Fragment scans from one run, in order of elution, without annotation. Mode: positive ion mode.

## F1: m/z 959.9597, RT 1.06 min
-----
158.9650;7%
250.0273;7%
386.9803;8%
616.7040;6%
774.8729;6%
779.2444;7%
792.9371;7%
805.7658;8%
819.3182;6%
882.6458;7%
885.6992;7%
885.8770;8%
958.0132;12%
959.9679;100%
-----

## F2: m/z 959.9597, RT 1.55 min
-----
492.4060;8%
583.9199;7%
680.2202;9%
746.6483;8%
782.2133;8%
803.6256;7%
806.1324;8%
811.2146;9%
859.8184;6%
865.8513;6%
957.9940;19%
959.9638;100%
-----

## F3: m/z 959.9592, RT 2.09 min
-----
116.0730;10%
223.9675;10%
461.0633;11%
629.7452;8%
747.7527;9%
762.7822;8%
778.0667;8%
796.1398;9%
804.5005;9%
809.9399;9%
836.0131;8%
839.4404;11%
844.7361;11%
959.9653;100%
-----

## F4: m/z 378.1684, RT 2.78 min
-----
126.0203;5%
174.0852;7%
184.0952;5%
185.1335;5%
188.1060;9%
202.8353;5%
209.1131;5%
217.1051;8%
230.1153;29%
265.1039;6%
280.0975;30%
282.1011;10%
299.0857;7%
378.1702;100%
-----

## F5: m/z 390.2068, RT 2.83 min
-----
154.0577;5%
181.0512;5%
201.0621;5%
206.0308;9%
214.0312;5%
231.0968;6%
236.1006;8%
239.1105;6%
290.1183;7%
296.0968;5%
315.1344;5%
388.1845;9%
388.2250;6%
390.2092;100%
-----

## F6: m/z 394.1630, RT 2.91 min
-----
96.0506;13%
152.0585;11%
218.1474;10%
224.0866;12%
230.0634;11%
294.0922;10%
296.0545;11%
296.0910;14%
297.1375;11%
312.0842;21%
333.1808;11%
371.8163;10%
375.2125;13%
394.1666;100%
-----

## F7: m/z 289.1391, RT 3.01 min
-----
98.9213;8%
119.0790;8%
125.0593;8%
127.0779;8%
174.0377;10%
188.0549;8%
200.0195;8%
202.0851;8%
210.0647;9%
230.1148;8%
239.1253;8%
272.1626;11%
287.1277;10%
289.1394;100%
-----

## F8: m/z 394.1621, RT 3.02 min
-----
95.0507;9%
149.0589;18%
205.0210;9%
231.1174;9%
232.0752;10%
279.1609;9%
296.0975;11%
312.0879;100%
313.0885;24%
314.0908;25%
328.6629;9%
378.1347;9%
392.2193;12%
394.1630;30%
-----

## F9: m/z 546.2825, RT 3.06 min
-----
188.1042;10%
220.1105;16%
248.0486;10%
257.1418;9%
263.1118;16%
292.2999;10%
398.2260;39%
427.0472;12%
448.2103;23%
474.6875;10%
499.2438;10%
507.6745;10%
530.1959;12%
546.2807;100%
-----

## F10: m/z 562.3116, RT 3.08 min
-----
244.1297;10%
310.1050;12%
400.2501;12%
401.2489;10%
412.2433;12%
413.2449;11%
414.2572;24%
462.2282;15%
464.2426;11%
559.2844;12%
560.1118;9%
560.3033;39%
560.3715;12%
562.3132;100%
-----

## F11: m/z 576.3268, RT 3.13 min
-----
167.0880;6%
258.1405;6%
300.1848;6%
348.1854;5%
398.2662;8%
414.2580;5%
426.2612;12%
428.2774;9%
430.2855;6%
476.2086;5%
478.2578;19%
545.2258;7%
574.3113;25%
576.3311;100%
-----

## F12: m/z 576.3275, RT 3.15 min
-----
272.1601;3%
298.0917;3%
341.8934;3%
398.2607;3%
399.2590;4%
416.2692;3%
426.2602;4%
428.2749;11%
429.2815;3%
478.2606;15%
479.2560;6%
494.2119;4%
574.3111;19%
576.3313;100%
-----

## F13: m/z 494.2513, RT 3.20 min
-----
195.0989;10%
202.1179;12%
221.1096;9%
261.9893;8%
301.1758;10%
301.6827;7%
304.1970;11%
384.2471;27%
385.2491;8%
400.2498;9%
461.2892;9%
491.1831;11%
492.2333;38%
494.2545;100%
-----

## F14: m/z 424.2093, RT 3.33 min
-----
152.0517;11%
168.0478;17%
202.1159;20%
310.1077;100%
311.1055;25%
342.1339;88%
343.1373;14%
354.1495;17%
354.1813;13%
380.1840;14%
386.1804;16%
404.1886;48%
421.2212;14%
424.2096;53%
-----

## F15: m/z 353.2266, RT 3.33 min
-----
105.0688;11%
153.0638;10%
154.0676;10%
155.1118;9%
157.1228;10%
174.0597;10%
242.0205;10%
274.0766;11%
283.2086;10%
312.1316;11%
334.6609;10%
337.1740;14%
351.2126;42%
353.2283;100%
-----

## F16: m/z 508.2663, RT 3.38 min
-----
158.1505;3%
188.1052;3%
225.2411;2%
258.1546;3%
272.1625;10%
273.1666;3%
317.2121;5%
398.2657;9%
399.2711;3%
414.2561;4%
478.2540;2%
505.2688;2%
506.2502;29%
508.2715;100%
-----

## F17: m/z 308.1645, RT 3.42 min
-----
105.0689;11%
109.0678;10%
126.0382;12%
127.0389;11%
156.0327;12%
169.0528;11%
182.0638;13%
191.0480;10%
208.1157;17%
215.0865;12%
229.0050;18%
266.1540;22%
293.2021;11%
308.1674;100%
-----

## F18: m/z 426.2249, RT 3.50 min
-----
122.0398;8%
202.1190;30%
230.1207;8%
239.0882;10%
288.9207;8%
310.1081;100%
311.1091;25%
312.1118;11%
342.1346;73%
343.1380;12%
349.1590;9%
405.2041;7%
424.2099;27%
426.2253;19%
-----

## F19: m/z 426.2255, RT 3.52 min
-----
145.1016;8%
202.1184;12%
207.1363;6%
282.1152;8%
310.1074;100%
311.1088;13%
312.1070;8%
319.1891;6%
342.1332;34%
343.1377;7%
344.1311;12%
423.2292;8%
424.2119;38%
426.2299;25%
-----

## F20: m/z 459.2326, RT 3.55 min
-----
241.1575;17%
253.1236;13%
272.2117;13%
275.1312;17%
323.2009;14%
339.1908;35%
391.1724;13%
411.2615;23%
413.2294;18%
441.2355;15%
442.2305;35%
457.1723;19%
457.2205;16%
459.2359;100%
-----

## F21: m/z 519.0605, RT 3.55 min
-----
179.0023;11%
206.9980;10%
242.9759;19%
244.9688;10%
349.1283;10%
407.0876;32%
409.0897;44%
411.0786;12%
443.0651;53%
444.0682;26%
445.0620;100%
446.0654;32%
447.0612;23%
448.0664;18%
-----

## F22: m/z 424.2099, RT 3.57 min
-----
163.0661;13%
203.0593;11%
256.1025;12%
310.1063;72%
311.1132;15%
342.1368;22%
354.1871;17%
369.1734;14%
371.1837;14%
373.1609;14%
386.2114;15%
405.2277;21%
406.0505;12%
424.2100;100%
-----

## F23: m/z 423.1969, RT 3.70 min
-----
152.0553;7%
177.1654;7%
229.0780;8%
252.1069;9%
256.0865;6%
310.1094;7%
330.0823;7%
370.1823;9%
372.2002;9%
390.2052;10%
404.2192;11%
420.2225;14%
421.2330;6%
423.1981;100%
-----

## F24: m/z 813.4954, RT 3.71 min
-----
211.0645;59%
229.0737;70%
241.0736;14%
247.0864;33%
279.1262;59%
280.1286;12%
297.1357;94%
298.1429;14%
315.1466;37%
383.1781;17%
451.2357;63%
519.2990;22%
555.3182;100%
556.3201;34%
-----

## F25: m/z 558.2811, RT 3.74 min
-----
202.1192;24%
229.0776;18%
297.1388;25%
303.1543;24%
313.1790;17%
315.1945;22%
328.1797;15%
394.2316;25%
474.2194;14%
476.2077;100%
477.2105;25%
478.2222;72%
480.2289;16%
558.2830;41%
-----

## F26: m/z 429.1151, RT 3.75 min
-----
149.0215;35%
193.0514;32%
225.0500;12%
237.0716;15%
269.0395;12%
310.1093;25%
341.0682;18%
342.0668;16%
359.0774;10%
385.0914;55%
386.0909;11%
426.2275;15%
427.2153;12%
429.1174;100%
-----

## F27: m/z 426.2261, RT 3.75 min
-----
149.0221;33%
193.0486;100%
237.0776;21%
265.1042;23%
277.1643;25%
310.1075;35%
313.0670;35%
341.0626;18%
359.0773;29%
385.0863;97%
391.2090;22%
423.1953;21%
424.2073;27%
426.2266;61%
-----

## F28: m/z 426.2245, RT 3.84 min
-----
136.0513;6%
177.0912;5%
193.0463;7%
246.1482;5%
272.1657;5%
324.1324;6%
327.1059;5%
345.1631;5%
363.2206;5%
364.9294;5%
385.0858;10%
423.1988;8%
424.2027;6%
426.2282;100%
-----

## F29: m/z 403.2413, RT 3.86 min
-----
152.0513;59%
180.0496;53%
217.0579;43%
232.0823;70%
246.0902;43%
335.2145;52%
338.1602;37%
354.1866;46%
356.1672;94%
374.1854;54%
386.2235;72%
387.2192;47%
388.1931;100%
403.2425;94%
-----

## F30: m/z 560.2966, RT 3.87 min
-----
303.1534;15%
314.1782;16%
315.1909;30%
446.1878;14%
476.2058;99%
477.2107;30%
478.2208;73%
479.2206;26%
480.1743;15%
480.2381;28%
481.2357;19%
519.4863;15%
558.2850;38%
560.2996;100%
-----

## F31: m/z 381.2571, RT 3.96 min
-----
151.0075;9%
220.9280;12%
222.0535;11%
240.1295;9%
247.2405;9%
251.1076;10%
297.1272;9%
325.1400;9%
332.2660;10%
335.2205;9%
345.1617;10%
379.2184;15%
379.2465;17%
381.2577;100%
-----

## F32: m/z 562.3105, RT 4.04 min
-----
298.1815;11%
309.1031;12%
315.1989;10%
326.0739;9%
476.2035;28%
477.2113;16%
478.2207;93%
479.2243;12%
480.2357;79%
481.2326;12%
528.4937;14%
559.2844;12%
560.3000;99%
562.3157;100%
-----

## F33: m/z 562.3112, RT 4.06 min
-----
301.1806;15%
315.1869;15%
317.2089;15%
476.2101;28%
477.2110;18%
478.2225;100%
479.2258;21%
480.2373;89%
481.2410;22%
482.2399;13%
519.4877;17%
559.2974;14%
560.2963;73%
562.3181;94%
-----

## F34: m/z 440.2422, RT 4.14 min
-----
96.9323;9%
141.0574;9%
159.1131;16%
194.0762;10%
227.0518;9%
227.1508;11%
232.1390;9%
265.1399;9%
323.1979;28%
341.3606;9%
343.1942;9%
383.2180;100%
384.2266;16%
394.1463;10%
-----

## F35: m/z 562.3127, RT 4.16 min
-----
285.1868;9%
317.2092;43%
318.2080;12%
384.2547;12%
385.2454;9%
414.2647;15%
448.2109;11%
476.1964;8%
478.2249;20%
479.2502;9%
480.2375;100%
481.2370;31%
560.2986;15%
562.3176;66%
-----

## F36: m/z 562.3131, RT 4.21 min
-----
285.1821;7%
293.2069;17%
295.1857;16%
309.1675;5%
315.1923;5%
317.2097;11%
326.1060;7%
478.2190;24%
479.2218;10%
480.2379;100%
481.2423;29%
482.2337;14%
560.3001;29%
562.3143;78%
-----

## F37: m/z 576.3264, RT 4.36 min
-----
291.1565;10%
307.1853;12%
327.1854;11%
460.2088;23%
476.2421;13%
491.1895;12%
492.2362;35%
493.2373;17%
494.2531;100%
495.2559;21%
573.2994;13%
574.1622;10%
574.3110;36%
576.3301;98%
-----

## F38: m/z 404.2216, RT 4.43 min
-----
178.0673;34%
179.0717;8%
192.0805;9%
220.0795;27%
222.0906;15%
336.1749;21%
354.1870;100%
355.1888;22%
356.2012;13%
374.2155;8%
386.2125;30%
387.2101;7%
388.2300;14%
402.2095;18%
-----

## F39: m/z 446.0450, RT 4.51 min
-----
134.0947;24%
202.0837;100%
203.0856;23%
366.1498;15%
383.2203;18%
384.2209;16%
408.0692;45%
409.0867;17%
410.0681;37%
411.0697;17%
443.2481;18%
444.0496;39%
444.2134;22%
446.0464;47%
-----

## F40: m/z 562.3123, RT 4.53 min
-----
202.1226;15%
301.1731;9%
317.2097;25%
363.1715;8%
385.2580;8%
412.2455;10%
414.2609;10%
476.2035;13%
477.2059;16%
478.2201;24%
480.2355;48%
481.2416;23%
560.3007;41%
562.3146;100%
-----

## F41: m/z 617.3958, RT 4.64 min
-----
111.9717;9%
173.0990;9%
187.0775;9%
229.9607;9%
231.0878;9%
233.1192;14%
257.1100;18%
285.1007;10%
290.1330;9%
313.1721;15%
331.1853;100%
332.1858;23%
334.2097;10%
346.1719;9%
-----

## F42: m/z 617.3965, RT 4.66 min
-----
84.9958;10%
202.1160;10%
227.1056;9%
234.0255;8%
243.0991;8%
250.7923;8%
257.1078;22%
314.1797;9%
331.1327;10%
331.1844;100%
332.1888;11%
355.1942;8%
377.1926;8%
475.7066;8%
-----

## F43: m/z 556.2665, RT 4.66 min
-----
226.1746;15%
251.2031;13%
258.1958;13%
278.2090;11%
291.1913;49%
311.1578;23%
313.1772;25%
315.1909;11%
380.2145;12%
410.2380;15%
474.1907;100%
475.1880;16%
476.2076;16%
556.2746;18%
-----

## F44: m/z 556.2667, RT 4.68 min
-----
291.1920;100%
299.1635;12%
311.1599;34%
313.1765;28%
390.2111;24%
408.2178;14%
422.2369;15%
436.2496;16%
454.2654;14%
474.1896;59%
475.1946;41%
476.2061;67%
477.2073;13%
556.2719;39%
-----

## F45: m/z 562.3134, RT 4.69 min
-----
199.0749;16%
202.1218;17%
291.1925;100%
292.1970;21%
296.0854;14%
303.1956;12%
315.1844;16%
317.2058;17%
477.2103;16%
478.2264;34%
480.2418;12%
481.2441;22%
560.2989;14%
562.3148;38%
-----

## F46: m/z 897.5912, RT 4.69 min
-----
239.0951;49%
257.1057;76%
258.1134;10%
275.1169;22%
307.1574;38%
308.1592;10%
325.1675;66%
331.1849;15%
343.1779;39%
439.2359;19%
507.2969;35%
508.2971;9%
611.3829;100%
612.3856;34%
-----

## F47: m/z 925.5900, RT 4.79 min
-----
203.0594;4%
257.1160;4%
313.1706;4%
325.1653;4%
331.1870;8%
353.1664;6%
357.1411;4%
639.3771;11%
640.3871;6%
677.9695;4%
789.9893;7%
922.0098;100%
923.0109;39%
924.0163;7%
-----

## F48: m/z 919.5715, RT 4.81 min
-----
203.0680;25%
347.1545;25%
405.1534;37%
433.1887;46%
453.9407;28%
501.2465;46%
597.3611;27%
615.3638;30%
633.3632;100%
634.3680;33%
639.3840;39%
677.9785;28%
769.9833;26%
789.9892;49%
-----

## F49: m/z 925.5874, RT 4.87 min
-----
211.0690;5%
217.0765;7%
229.0809;5%
307.1542;6%
313.1718;11%
331.1854;12%
353.1670;7%
357.1452;8%
639.3808;26%
640.3842;9%
789.9938;6%
922.0099;100%
923.0145;40%
924.0115;6%
-----

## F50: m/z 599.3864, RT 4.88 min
-----
149.0920;14%
167.1008;8%
207.0978;36%
208.1040;6%
209.1042;6%
235.1311;9%
236.1314;5%
292.1963;7%
309.2021;100%
310.2065;85%
311.2061;12%
313.1720;31%
314.1726;9%
597.3185;8%
-----

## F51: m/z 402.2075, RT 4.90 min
-----
178.0696;8%
220.0782;9%
221.0805;4%
291.1949;4%
300.1385;6%
318.1555;8%
334.1644;4%
352.1713;5%
354.1879;9%
372.1918;4%
384.2008;4%
385.1984;4%
386.2122;17%
402.2091;100%
-----

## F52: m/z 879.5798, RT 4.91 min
-----
307.1565;29%
308.1632;13%
309.1591;20%
313.1760;14%
325.1679;100%
326.1638;20%
343.1761;62%
367.1889;17%
479.2689;19%
575.3641;23%
593.3723;56%
594.3773;24%
595.3843;19%
599.3958;15%
-----

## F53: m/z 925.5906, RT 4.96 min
-----
229.0793;8%
313.1752;11%
325.1710;9%
331.1877;10%
353.1671;7%
357.1462;12%
537.2723;6%
639.3836;33%
640.3795;14%
677.9707;6%
789.9825;10%
922.0088;100%
923.0116;38%
924.0147;11%
-----

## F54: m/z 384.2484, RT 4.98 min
-----
174.9893;3%
185.0827;4%
207.0986;21%
212.1052;4%
229.0757;4%
235.1293;6%
245.1354;3%
268.1665;8%
269.1786;4%
307.1550;6%
309.2041;100%
310.2036;3%
324.1897;4%
384.2485;14%
-----

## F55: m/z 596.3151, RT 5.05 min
-----
149.0937;8%
207.0983;27%
235.1303;31%
237.0950;6%
239.1095;6%
242.1318;7%
296.1603;6%
309.2031;100%
310.2048;23%
326.1876;6%
333.2160;7%
343.1714;6%
594.3220;6%
596.3207;15%
-----

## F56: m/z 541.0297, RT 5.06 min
-----
173.0255;18%
188.0513;100%
189.0576;20%
246.1837;12%
408.2040;19%
451.4767;12%
480.4770;20%
498.4912;22%
500.0038;12%
500.9922;18%
507.5230;15%
509.9979;22%
539.0422;13%
541.0345;39%
-----

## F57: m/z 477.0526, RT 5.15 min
-----
143.0271;14%
150.0910;52%
171.0158;14%
179.0016;13%
204.0447;17%
206.9981;20%
218.0827;15%
235.0901;100%
236.0895;17%
242.9744;68%
243.9826;14%
244.9688;48%
475.2359;16%
477.0554;26%
-----

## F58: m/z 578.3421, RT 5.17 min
-----
291.1952;16%
299.1958;15%
331.2230;40%
390.9442;10%
444.2222;9%
492.1978;12%
492.2378;14%
494.2535;82%
495.2606;31%
496.2587;9%
564.1942;10%
575.3087;16%
576.3296;100%
578.3484;98%
-----

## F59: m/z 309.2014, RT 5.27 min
-----
121.0617;4%
149.0945;12%
153.0887;5%
163.1068;5%
179.0681;4%
193.1206;4%
207.1004;100%
207.1323;5%
208.1025;17%
209.1076;5%
235.1285;31%
291.1930;4%
307.2219;6%
309.2017;54%
-----

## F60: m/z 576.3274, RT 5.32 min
-----
100.0250;7%
133.0689;6%
309.2011;9%
317.2036;11%
331.2200;23%
396.1878;7%
398.2618;18%
428.2672;7%
430.2987;7%
492.2415;7%
494.2527;37%
495.2604;14%
569.7820;7%
576.3335;100%
-----

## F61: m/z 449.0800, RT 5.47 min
-----
134.0956;16%
188.0533;19%
189.0560;12%
207.1095;5%
219.0954;30%
226.9500;5%
391.1231;9%
393.1218;11%
413.1075;51%
414.1060;17%
415.1037;31%
416.1049;10%
447.0431;5%
449.0826;100%
-----

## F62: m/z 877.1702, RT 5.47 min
-----
355.1442;5%
374.8392;4%
391.1251;9%
393.1143;6%
413.1042;40%
414.1098;21%
415.0990;21%
416.1119;5%
449.0814;100%
450.0886;24%
451.0797;84%
452.0805;21%
453.0742;11%
453.2352;4%
-----

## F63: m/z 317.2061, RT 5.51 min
-----
122.1038;5%
129.0750;5%
141.0220;5%
145.0132;5%
145.1043;5%
155.9510;6%
187.1485;6%
218.1212;6%
224.9338;5%
229.1198;5%
240.9972;5%
288.1774;5%
315.2274;22%
317.2092;100%
-----

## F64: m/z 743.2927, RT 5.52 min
-----
317.2043;22%
347.2285;10%
355.1371;20%
391.1234;25%
393.1147;11%
413.1065;52%
414.1085;11%
415.1030;29%
449.0810;87%
450.0883;35%
451.0790;100%
452.0817;35%
453.0693;12%
565.0510;9%
-----

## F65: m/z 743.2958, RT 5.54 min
-----
317.2073;36%
318.2152;12%
351.8831;11%
355.1464;33%
391.1187;24%
413.1050;57%
414.1046;15%
415.0998;28%
416.1086;10%
449.0826;99%
450.0839;24%
451.0793;100%
452.0833;19%
453.0690;17%
-----

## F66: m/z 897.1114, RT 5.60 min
-----
413.1049;35%
415.1043;9%
433.0496;27%
434.0567;9%
435.0547;9%
449.0799;100%
450.0839;26%
451.0781;53%
452.0852;14%
453.0707;9%
469.0263;20%
470.0246;8%
471.0220;19%
473.0235;20%
-----

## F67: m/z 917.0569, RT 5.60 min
-----
188.0523;15%
241.0807;9%
375.0878;11%
433.0536;65%
434.0523;15%
435.0490;76%
436.0547;12%
437.0414;15%
469.0245;100%
470.0334;17%
471.0250;62%
472.0273;32%
473.0229;24%
677.9666;10%
-----

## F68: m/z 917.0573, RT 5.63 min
-----
188.0514;16%
433.0498;95%
434.0524;24%
435.0473;65%
436.0526;14%
437.0461;11%
469.0277;100%
470.0298;17%
471.0251;80%
472.0258;17%
473.0244;42%
474.0175;8%
789.9921;11%
790.0000;12%
-----

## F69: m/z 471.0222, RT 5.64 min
-----
129.0613;6%
140.0678;7%
180.9978;8%
188.0540;25%
189.0581;5%
310.1205;7%
432.0658;5%
433.0497;100%
434.0515;10%
435.0459;57%
436.0529;20%
469.0255;29%
469.2927;7%
471.0251;39%
-----

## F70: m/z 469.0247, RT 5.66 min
-----
173.0285;15%
179.0062;9%
188.0513;17%
211.9983;7%
283.1923;7%
316.1709;7%
366.1514;8%
373.6995;7%
381.1848;7%
433.0513;100%
434.0514;38%
435.0493;39%
436.0494;9%
469.0264;67%
-----

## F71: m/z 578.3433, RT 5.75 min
-----
272.1620;3%
288.1376;2%
331.2202;3%
398.2578;2%
469.0231;2%
494.2562;2%
499.0400;2%
536.3334;2%
558.3034;2%
574.2865;12%
575.2896;18%
576.2909;13%
576.3292;20%
578.3464;100%
-----

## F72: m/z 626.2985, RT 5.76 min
-----
288.1568;19%
310.1361;13%
315.1267;12%
323.2270;10%
352.1146;10%
404.6582;9%
425.2016;10%
455.2852;19%
558.3149;100%
558.4191;9%
559.3179;62%
560.3197;15%
580.2946;25%
581.2930;11%
-----

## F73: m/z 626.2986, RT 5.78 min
-----
183.1112;6%
230.1120;6%
288.1545;17%
290.9374;5%
293.1448;15%
311.1344;9%
388.2070;7%
455.2810;7%
486.2577;11%
487.2753;7%
558.3133;100%
559.3163;36%
560.3328;7%
580.3062;11%
-----

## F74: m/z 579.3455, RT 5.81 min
-----
149.0243;29%
189.1085;26%
194.0520;26%
215.0577;24%
251.1270;23%
272.1591;28%
317.2072;28%
318.2232;25%
331.2201;65%
398.2679;33%
399.2679;35%
501.2921;34%
524.5614;26%
579.3497;100%
-----

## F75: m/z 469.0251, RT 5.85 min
-----
79.8756;9%
154.0835;12%
190.0811;11%
267.8787;9%
331.1898;14%
421.2669;9%
430.0246;9%
433.0514;100%
434.0514;33%
435.0485;56%
436.0434;9%
437.0458;9%
455.2914;8%
469.0269;55%
-----

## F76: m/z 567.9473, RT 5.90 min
-----
112.0214;19%
245.9993;8%
462.0254;5%
493.9952;10%
494.9940;10%
495.9981;24%
497.0021;7%
497.9931;7%
529.9745;21%
530.9776;8%
531.9717;27%
533.9697;16%
565.9518;54%
567.9494;100%
-----

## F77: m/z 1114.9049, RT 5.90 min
-----
493.9988;11%
495.9948;15%
497.9916;14%
529.9769;11%
531.9731;21%
533.9715;13%
565.9524;25%
567.9506;100%
568.9520;18%
569.9479;69%
570.9495;15%
571.9430;34%
572.9463;7%
573.9417;6%
-----

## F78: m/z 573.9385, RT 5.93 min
-----
112.0210;5%
495.9930;4%
496.9926;6%
497.9954;9%
532.9744;4%
533.9678;12%
534.9736;9%
535.9694;11%
536.9660;4%
537.9716;4%
569.9462;5%
570.9500;29%
571.9448;100%
573.9396;14%
-----

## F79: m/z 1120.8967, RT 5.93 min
-----
495.9950;16%
497.9919;21%
531.9726;14%
533.9691;21%
535.9688;14%
565.9500;9%
567.9492;38%
568.9532;19%
569.9468;100%
570.9478;43%
571.9449;85%
572.9466;21%
573.9407;31%
574.9396;11%
-----

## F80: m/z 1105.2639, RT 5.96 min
-----
436.0399;2%
493.9962;13%
495.9928;4%
529.9755;15%
530.9753;2%
531.9725;8%
558.3138;100%
559.3172;35%
560.3219;7%
565.9531;56%
566.9556;10%
567.9509;34%
568.9506;3%
-----

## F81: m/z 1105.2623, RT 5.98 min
-----
436.0410;3%
493.9959;14%
495.0051;3%
495.9908;4%
529.9736;17%
531.9722;13%
558.3137;100%
559.3168;39%
560.3172;8%
565.9526;55%
566.9563;8%
567.9492;35%
568.9550;7%
569.9478;6%
-----

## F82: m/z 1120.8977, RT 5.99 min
-----
497.9893;6%
531.9739;11%
533.9725;17%
535.9658;13%
566.9512;7%
567.9510;45%
568.9517;14%
569.9468;100%
570.9502;22%
571.9449;91%
572.9461;27%
573.9427;25%
574.9419;8%
575.9412;6%
-----

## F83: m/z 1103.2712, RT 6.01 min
-----
183.0975;5%
288.9309;8%
289.0493;5%
494.0016;23%
498.1060;4%
529.9792;13%
557.2670;5%
558.3156;100%
559.3185;39%
560.3192;16%
565.9524;26%
566.9494;7%
567.9467;6%
633.4012;6%
-----

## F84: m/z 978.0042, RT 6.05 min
-----
397.0572;21%
431.0496;16%
433.0433;29%
495.9960;24%
529.9739;20%
531.9727;20%
533.9717;18%
565.9515;44%
566.9595;20%
567.9481;100%
568.9518;32%
569.9456;95%
570.9496;18%
571.9462;30%
-----

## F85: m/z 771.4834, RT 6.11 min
-----
221.1232;11%
227.9491;10%
252.1840;8%
258.1893;9%
299.1580;8%
305.1391;8%
371.1525;9%
397.2415;8%
415.0237;8%
465.8786;10%
566.8822;9%
569.9528;17%
583.7993;11%
771.4830;100%
-----

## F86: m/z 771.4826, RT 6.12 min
-----
151.1078;9%
158.9662;18%
204.0872;10%
252.0861;8%
307.9126;9%
418.2451;12%
442.2806;8%
449.1585;9%
571.9542;11%
654.3369;9%
695.7755;8%
741.4149;9%
753.2971;9%
771.4861;100%
-----

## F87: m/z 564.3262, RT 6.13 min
-----
112.0223;33%
151.9984;62%
244.1522;33%
257.1033;41%
270.1372;33%
295.0109;37%
494.0056;85%
494.9981;48%
495.9928;54%
529.9722;98%
530.9732;44%
531.9752;72%
562.3094;56%
564.3267;100%
-----

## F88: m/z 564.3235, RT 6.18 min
-----
112.0194;29%
143.9842;25%
181.0833;22%
234.1138;24%
257.1320;25%
260.1469;27%
303.9721;24%
402.1793;24%
493.9980;100%
496.0033;66%
510.8943;24%
529.9683;54%
531.9736;32%
564.3291;94%
-----

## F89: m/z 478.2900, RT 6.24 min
-----
114.0961;7%
173.0205;8%
188.0523;29%
190.0541;7%
200.9606;8%
303.1228;7%
304.1458;8%
371.2142;8%
382.2965;8%
393.9801;9%
397.1559;9%
414.1690;9%
447.0696;9%
478.2920;100%
-----

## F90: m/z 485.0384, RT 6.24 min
-----
178.9996;7%
188.0545;20%
312.1493;6%
313.2050;7%
335.1847;10%
375.2061;7%
443.1728;6%
447.0664;100%
448.0696;16%
449.0644;50%
450.0667;26%
451.0583;23%
483.0424;40%
485.0408;56%
-----

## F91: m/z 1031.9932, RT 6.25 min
-----
447.0663;84%
448.0715;20%
449.0641;53%
483.0420;69%
484.0462;21%
485.0406;100%
486.0417;20%
487.0388;32%
495.9971;26%
531.9753;19%
567.9503;49%
569.9476;59%
570.9506;20%
571.9425;46%
-----

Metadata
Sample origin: Cyanobacteria
MS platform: maXis
Study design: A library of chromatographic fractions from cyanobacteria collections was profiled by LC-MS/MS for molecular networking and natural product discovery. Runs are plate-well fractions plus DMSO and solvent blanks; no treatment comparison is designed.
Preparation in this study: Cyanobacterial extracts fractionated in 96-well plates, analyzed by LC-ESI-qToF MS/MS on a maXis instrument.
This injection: method: LC-ESI-qToF MS/MS, maXis
Project: Cyanobacteria
